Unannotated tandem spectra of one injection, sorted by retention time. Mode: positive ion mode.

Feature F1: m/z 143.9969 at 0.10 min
1) 83.9301	2
2) 84.9599	100
3) 97.0079	11
4) 102.0129	2
5) 102.9482	5
6) 102.9703	17
7) 120.0237	32
8) 120.9809	6
9) 121.9662	13
10) 122.0192	35

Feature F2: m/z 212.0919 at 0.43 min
1) 55.0547	19
2) 70.0654	38
3) 87.0440	15
4) 101.0599	32
5) 112.0393	51
6) 125.0709	12
7) 126.0551	18
8) 142.1226	12
9) 194.0788	23
10) 212.0897	100

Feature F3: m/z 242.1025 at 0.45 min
1) 55.0548	8
2) 70.0656	13
3) 84.0809	24
4) 86.0965	17
5) 101.0596	24
6) 124.0395	24
7) 196.0957	15
8) 206.0804	8
9) 224.0911	87
10) 242.1000	100

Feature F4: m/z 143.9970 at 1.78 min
1) 78.9972	2
2) 84.9598	100
3) 97.0075	11
4) 102.0130	2
5) 102.9703	17
6) 117.0697	2
7) 120.0236	40
8) 120.9811	4
9) 121.9662	17
10) 122.0192	42

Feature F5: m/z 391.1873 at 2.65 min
1) 84.8912	5
2) 86.0967	8
3) 112.1070	5
4) 131.8443	5
5) 169.0063	6
6) 173.0703	6
7) 176.1083	6
8) 178.0367	6
9) 273.1236	29
10) 391.1859	100

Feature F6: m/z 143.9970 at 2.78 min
1) 62.9295	15
2) 84.9598	100
3) 97.0076	23
4) 102.0129	6
5) 102.9703	14
6) 103.9557	11
7) 117.0697	7
8) 120.0236	73
9) 121.9661	68
10) 122.0193	80

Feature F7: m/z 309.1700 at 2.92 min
1) 160.0763	6
2) 160.1432	6
3) 196.0681	6
4) 228.8696	6
5) 244.0773	6
6) 309.1671	100

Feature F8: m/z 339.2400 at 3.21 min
1) 114.0917	9
2) 143.0317	7
3) 197.1401	13
4) 225.9624	8
5) 339.2393	100

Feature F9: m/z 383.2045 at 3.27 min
1) 78.0790	5
2) 244.8308	6
3) 383.2041	100

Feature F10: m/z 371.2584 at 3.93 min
1) 95.0855	15
2) 105.0703	10
3) 145.1011	25
4) 157.1013	10
5) 159.1167	25
6) 175.1124	10
7) 211.1483	15
8) 335.2368	13
9) 353.2477	100
10) 371.2615	83

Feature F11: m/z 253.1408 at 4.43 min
1) 50.9171	4
2) 65.9384	5
3) 85.9197	6
4) 208.8702	6
5) 253.1407	100

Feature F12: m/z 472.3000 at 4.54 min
1) 60.8896	4
2) 398.0711	5
3) 431.2766	100
4) 432.2801	7
5) 472.3056	28

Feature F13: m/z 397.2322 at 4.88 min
1) 62.9821	27
2) 260.7251	4
3) 397.2314	100

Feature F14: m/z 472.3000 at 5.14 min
1) 80.9480	63
2) 149.0961	6
3) 397.2670	5
4) 413.2365	18
5) 431.2458	71
6) 432.2510	6
7) 449.2567	100
8) 450.2612	17
9) 454.2944	6
10) 472.3045	98

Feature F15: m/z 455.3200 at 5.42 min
1) 119.0857	2
2) 147.1167	2
3) 159.1165	3
4) 185.1329	2
5) 187.1482	2
6) 413.2662	90
7) 414.2693	100
8) 415.2748	14
9) 437.3056	2
10) 455.3141	10

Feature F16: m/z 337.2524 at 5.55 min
1) 109.1009	7
2) 121.1012	8
3) 171.1168	6
4) 209.1333	10
5) 213.1647	12
6) 227.1437	10
7) 227.1783	17
8) 263.1795	7
9) 319.2419	12
10) 337.2503	100

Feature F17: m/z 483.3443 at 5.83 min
1) 58.9682	1
2) 86.0965	1
3) 113.0744	1
4) 159.9441	1
5) 184.0733	13
6) 195.8964	1
7) 483.3444	100

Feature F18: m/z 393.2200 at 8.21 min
1) 105.8685	5
2) 121.9166	5
3) 307.1337	20
4) 309.1516	32
5) 311.1663	32
6) 329.1774	100
7) 330.1793	7
8) 347.1881	33

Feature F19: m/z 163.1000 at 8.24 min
1) 72.9373	23
2) 90.9475	3
3) 105.0333	10
4) 113.9636	65
5) 122.0708	5
6) 123.0793	4
7) 131.9741	28
8) 140.9721	4
9) 154.9895	3
10) 163.0976	100

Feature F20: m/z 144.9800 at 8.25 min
1) 62.9294	21
2) 103.9555	13
3) 120.9649	1
4) 121.9661	100
5) 144.9819	4

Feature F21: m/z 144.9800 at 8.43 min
1) 62.9295	19
2) 103.9555	12
3) 121.9661	100
4) 144.9820	5

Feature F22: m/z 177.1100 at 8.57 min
1) 64.0460	6
2) 75.9867	6
3) 119.0494	13
4) 135.9269	8
5) 136.0871	14
6) 137.0950	7
7) 153.9378	37
8) 177.1140	100

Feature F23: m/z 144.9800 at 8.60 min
1) 62.9295	20
2) 103.9555	13
3) 121.9661	100
4) 144.9824	5

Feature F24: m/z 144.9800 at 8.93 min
1) 62.9294	20
2) 103.9555	14
3) 120.9650	2
4) 121.9661	100
5) 131.9617	1
6) 144.9821	4

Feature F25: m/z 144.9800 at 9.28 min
1) 62.9295	21
2) 103.9555	14
3) 120.9649	1
4) 121.9661	100
5) 144.9819	4

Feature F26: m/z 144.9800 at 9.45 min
1) 62.9294	16
2) 103.9555	13
3) 120.9646	2
4) 121.9661	100
5) 144.9820	6

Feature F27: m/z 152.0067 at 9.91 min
1) 72.9438	6
2) 78.9989	8
3) 88.0043	100
4) 89.0020	12
5) 97.0096	51
6) 100.0139	23
7) 111.0199	23
8) 115.9637	13
9) 133.9743	14
10) 138.9791	9

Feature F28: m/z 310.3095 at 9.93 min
1) 90.0058	3
2) 142.9548	14
3) 158.9696	4
4) 160.9650	12
5) 188.0679	3
6) 232.1651	3
7) 245.9829	5
8) 246.9766	50
9) 264.9876	21
10) 310.3085	100

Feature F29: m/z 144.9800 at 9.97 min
1) 62.9294	19
2) 103.9555	13
3) 120.9647	2
4) 121.9661	100
5) 144.9823	5

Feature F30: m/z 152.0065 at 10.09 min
1) 59.0555	10
2) 67.0546	14
3) 88.0044	100
4) 97.0096	51
5) 100.0140	14
6) 135.0556	15
7) 135.8942	11

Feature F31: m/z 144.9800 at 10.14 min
1) 62.9295	17
2) 103.9555	13
3) 120.9647	1
4) 121.9661	100
5) 144.9821	6

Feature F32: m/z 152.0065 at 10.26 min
1) 78.9990	7
2) 88.0043	100
3) 89.0019	9
4) 97.0096	51
5) 100.0139	9
6) 111.0204	22
7) 115.9639	26
8) 133.9745	16
9) 135.0556	5
10) 138.9796	7

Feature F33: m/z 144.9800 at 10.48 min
1) 62.9294	18
2) 103.9556	13
3) 121.9661	100
4) 144.9824	4

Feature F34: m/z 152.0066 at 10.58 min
1) 88.0042	100
2) 89.0020	19
3) 97.0097	56
4) 111.0205	8
5) 115.9640	33
6) 120.9826	8
7) 133.9746	13
8) 135.0554	10

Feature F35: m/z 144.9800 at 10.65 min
1) 62.9294	20
2) 103.9555	11
3) 120.9647	2
4) 121.9661	100
5) 144.9818	5

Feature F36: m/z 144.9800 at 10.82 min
1) 62.9294	16
2) 99.1356	1
3) 103.9558	14
4) 121.9661	100
5) 144.9819	5

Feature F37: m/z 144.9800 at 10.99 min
1) 62.9295	17
2) 103.9557	14
3) 121.9662	100
4) 123.9393	1
5) 144.9825	5

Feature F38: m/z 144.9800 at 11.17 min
1) 56.0685	1
2) 62.9295	18
3) 103.9558	12
4) 121.9662	100
5) 144.9821	3

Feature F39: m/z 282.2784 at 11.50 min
1) 278.7441	5
2) 282.2784	100

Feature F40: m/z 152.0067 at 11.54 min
1) 71.9439	12
2) 88.0041	100
3) 97.0096	81
4) 111.0201	15
5) 111.8912	14
6) 133.9750	18

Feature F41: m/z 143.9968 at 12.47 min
1) 62.9294	6
2) 84.9598	100
3) 97.0077	14
4) 102.9481	5
5) 102.9702	16
6) 120.0235	38
7) 120.9809	5
8) 121.9661	32
9) 122.0192	56
10) 126.9554	5

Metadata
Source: Rattus
Mass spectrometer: Q Exactive
Preparation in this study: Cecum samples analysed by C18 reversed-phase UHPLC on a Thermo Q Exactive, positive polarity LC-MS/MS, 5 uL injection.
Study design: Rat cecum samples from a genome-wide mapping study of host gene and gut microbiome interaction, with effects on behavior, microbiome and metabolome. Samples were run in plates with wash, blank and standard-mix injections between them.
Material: cecum
Method: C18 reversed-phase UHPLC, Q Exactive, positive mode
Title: SEED - Rat Cecum
Tags: SEED, CMI, rat, cecum
